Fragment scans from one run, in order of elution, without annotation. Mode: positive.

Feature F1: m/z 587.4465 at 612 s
# m/z, rel. int.
165.057, 94
177.089, 1000
178.086, 121
193.050, 144
193.119, 296
211.061, 547
213.078, 98
281.170, 93
337.232, 202
441.318, 196

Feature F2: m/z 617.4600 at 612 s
# m/z, rel. int.
120.976, 68
177.090, 1000
178.090, 140
193.118, 124
265.180, 268
281.170, 165
309.204, 243
337.229, 119
345.222, 101
615.527, 79

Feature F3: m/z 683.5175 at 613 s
# m/z, rel. int.
244.132, 159
251.093, 165
280.159, 150
288.127, 77
290.141, 104
306.134, 242
308.150, 1000
309.151, 250
362.191, 87
364.214, 154

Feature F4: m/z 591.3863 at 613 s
# m/z, rel. int.
193.050, 126
211.061, 679
213.076, 154
419.242, 228
474.294, 117
479.261, 202
531.367, 234
532.369, 135
588.552, 93
591.389, 1000

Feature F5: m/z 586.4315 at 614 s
# m/z, rel. int.
137.064, 83
165.057, 163
175.043, 73
177.091, 479
193.051, 301
193.122, 270
211.061, 1000
212.067, 226
282.280, 109
369.357, 112

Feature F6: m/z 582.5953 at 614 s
# m/z, rel. int.
193.053, 228
211.062, 342
267.920, 96
281.300, 159
282.281, 1000
283.282, 117
299.300, 292
311.306, 166
368.350, 512
537.547, 99

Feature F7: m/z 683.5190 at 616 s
# m/z, rel. int.
244.134, 142
251.091, 126
262.142, 112
280.154, 126
290.140, 110
308.148, 1000
309.150, 165
326.156, 77
364.212, 87
382.221, 69

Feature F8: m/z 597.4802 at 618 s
# m/z, rel. int.
190.123, 123
218.114, 182
220.094, 95
225.076, 116
236.127, 112
262.103, 176
264.121, 1000
265.122, 153
280.115, 88
282.132, 228

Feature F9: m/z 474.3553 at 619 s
# m/z, rel. int.
158.101, 183
160.112, 311
161.122, 116
250.105, 257
288.230, 1000
289.238, 98
316.229, 180
362.230, 604
363.231, 278
474.362, 163

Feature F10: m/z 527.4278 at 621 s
# m/z, rel. int.
79.057, 73
137.164, 71
186.076, 84
289.291, 60
319.229, 81
385.273, 56
472.243, 87
525.359, 64
525.424, 129
527.427, 1000

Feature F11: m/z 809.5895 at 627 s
# m/z, rel. int.
86.102, 31
108.092, 35
184.074, 1000
207.997, 191
238.994, 31
337.285, 33
389.305, 37
605.552, 38
725.521, 31
805.553, 50

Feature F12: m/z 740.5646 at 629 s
# m/z, rel. int.
109.108, 51
135.081, 49
184.074, 358
239.057, 81
254.117, 53
402.349, 50
453.288, 57
502.310, 49
526.360, 61
740.559, 1000

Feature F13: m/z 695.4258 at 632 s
# m/z, rel. int.
155.033, 43
173.135, 53
335.259, 54
351.244, 43
391.255, 51
421.187, 36
465.321, 54
514.452, 89
638.487, 40
695.425, 1000

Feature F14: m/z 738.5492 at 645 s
# m/z, rel. int.
143.175, 61
184.073, 362
203.183, 79
345.128, 71
387.321, 75
404.233, 71
599.503, 111
734.524, 87
735.538, 100
738.544, 1000

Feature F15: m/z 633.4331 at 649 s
# m/z, rel. int.
95.090, 80
177.089, 80
252.167, 83
253.109, 88
291.151, 80
341.301, 100
521.305, 438
522.299, 92
571.500, 134
633.432, 1000

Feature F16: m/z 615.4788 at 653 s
# m/z, rel. int.
177.088, 1000
178.090, 121
193.119, 408
194.124, 35
209.153, 46
309.202, 254
310.199, 36
337.234, 335
338.234, 90
469.350, 113

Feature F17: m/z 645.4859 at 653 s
# m/z, rel. int.
177.088, 1000
193.121, 352
194.127, 81
249.142, 84
265.175, 234
309.200, 201
337.236, 245
338.239, 84
397.289, 80
469.348, 266

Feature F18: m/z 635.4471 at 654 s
# m/z, rel. int.
191.114, 24
261.112, 21
323.156, 22
357.116, 19
521.305, 43
523.321, 169
524.320, 35
579.376, 19
633.432, 186
635.446, 1000

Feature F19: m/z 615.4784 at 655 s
# m/z, rel. int.
177.089, 1000
178.091, 41
193.120, 278
194.119, 52
221.118, 100
265.183, 31
309.203, 154
337.234, 323
338.236, 80
469.343, 195

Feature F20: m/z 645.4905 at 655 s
# m/z, rel. int.
177.090, 1000
178.088, 130
249.146, 178
265.173, 234
309.200, 395
337.229, 151
378.236, 111
406.218, 144
469.347, 191
643.509, 142

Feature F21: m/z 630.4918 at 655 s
# m/z, rel. int.
169.051, 211
179.070, 134
195.061, 259
197.079, 123
221.043, 290
223.057, 229
239.055, 173
241.070, 1000
297.133, 245
298.140, 130

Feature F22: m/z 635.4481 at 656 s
# m/z, rel. int.
101.076, 42
195.101, 39
279.114, 38
409.183, 59
521.307, 163
522.321, 74
523.321, 167
524.331, 76
633.436, 241
635.449, 1000

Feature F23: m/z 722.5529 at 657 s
# m/z, rel. int.
218.151, 13
244.126, 11
246.146, 17
290.132, 15
292.155, 11
336.134, 11
540.467, 22
542.489, 13
666.487, 15
722.552, 1000

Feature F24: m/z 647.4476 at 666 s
# m/z, rel. int.
193.046, 134
211.060, 208
229.069, 335
245.116, 101
286.141, 186
475.303, 129
535.326, 98
536.324, 132
587.423, 107
647.446, 1000

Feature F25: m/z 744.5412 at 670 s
# m/z, rel. int.
123.144, 102
184.073, 197
359.261, 94
364.253, 125
385.276, 297
632.412, 89
684.511, 98
740.556, 88
742.530, 316
744.536, 1000

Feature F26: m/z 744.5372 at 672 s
# m/z, rel. int.
222.090, 79
261.154, 73
269.116, 90
270.233, 68
308.149, 74
381.229, 86
385.270, 181
741.579, 102
742.524, 393
744.541, 1000

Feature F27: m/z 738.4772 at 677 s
# m/z, rel. int.
174.135, 58
184.077, 234
262.145, 73
289.128, 56
290.137, 67
306.133, 69
308.151, 568
309.168, 74
326.162, 67
738.475, 1000

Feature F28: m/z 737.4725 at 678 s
# m/z, rel. int.
173.133, 40
184.073, 178
185.078, 22
255.212, 35
262.136, 18
306.135, 33
308.150, 238
309.150, 24
313.271, 19
737.473, 1000

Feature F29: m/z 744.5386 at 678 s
# m/z, rel. int.
184.072, 130
308.149, 122
309.152, 57
385.275, 49
420.237, 33
632.413, 46
684.515, 107
685.523, 39
742.518, 129
744.537, 1000

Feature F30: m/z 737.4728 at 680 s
# m/z, rel. int.
173.132, 25
184.073, 118
185.077, 31
262.141, 27
290.136, 36
308.146, 212
309.157, 28
326.159, 28
475.306, 30
737.472, 1000

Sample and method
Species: Homo sapiens
Acquired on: maXis
Preparation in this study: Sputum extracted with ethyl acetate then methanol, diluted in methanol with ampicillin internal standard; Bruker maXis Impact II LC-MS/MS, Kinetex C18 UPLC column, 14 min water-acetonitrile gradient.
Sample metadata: extract: ethyl acetate and methanol; method: Bruker maXis Impact II, C18 reversed-phase LC-MS/MS; material: sputum; clinical group: cystic fibrosis
Data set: Longitudinal CF Sputum Samples
Tags: Cystic Fibrosis
